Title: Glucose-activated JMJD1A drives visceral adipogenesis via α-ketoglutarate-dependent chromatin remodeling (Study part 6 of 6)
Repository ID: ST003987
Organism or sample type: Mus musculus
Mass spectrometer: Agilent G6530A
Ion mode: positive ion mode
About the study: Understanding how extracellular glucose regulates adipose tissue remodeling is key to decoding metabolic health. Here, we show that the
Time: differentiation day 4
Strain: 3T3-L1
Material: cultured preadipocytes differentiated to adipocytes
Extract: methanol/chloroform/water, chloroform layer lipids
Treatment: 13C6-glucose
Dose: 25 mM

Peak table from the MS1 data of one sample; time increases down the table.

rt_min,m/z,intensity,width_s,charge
13.28,665.546,9.2e2,5,-
13.28,592.559,7.5e2,5,-
13.28,444.403,4.0e2,25,-
13.28,632.599,3.5e2,3,-
13.28,604.592,3.5e2,5,-
13.28,572.523,3.0e2,4,1
13.28,125.069,2.8e2,13,-
13.29,826.664,1.1e3,8,-
13.29,850.666,8.9e2,7,1
13.29,174.126,8.6e2,46,-
13.29,593.557,8.4e2,5,-
13.29,114.108,4.9e2,9,-
13.29,758.584,4.7e2,7,1
13.29,686.569,3.6e2,9,-
13.29,282.278,3.5e2,12,-
13.29,144.104,3.4e2,13,-
13.29,300.254,2.7e2,12,-
13.29,566.567,2.7e2,5,-
13.30,595.572,9.4e2,6,1
13.30,252.186,6.8e2,8,-
13.30,744.585,4.5e2,8,1
13.30,424.263,4.2e2,23,-
13.30,365.361,3.9e2,10,-
13.30,133.087,3.5e2,21,-
13.30,241.172,2.8e2,17,-
13.31,436.339,1.1e3,67,1
13.31,774.606,8.6e2,11,1
13.31,339.344,6.8e2,27,-
13.31,284.295,5.9e2,8,-
13.31,387.277,5.4e2,38,-
13.31,150.026,5.3e2,19,-
13.31,111.089,4.8e2,17,-
13.31,207.158,3.3e2,5,-
13.31,226.197,2.8e2,3,-
13.32,806.608,7.9e2,9,1
13.32,261.149,6.4e2,19,-
13.32,733.552,3.3e2,5,-
13.32,285.243,3.0e2,9,-
13.32,122.094,3.0e2,6,-
13.33,122.097,4.3e2,39,-
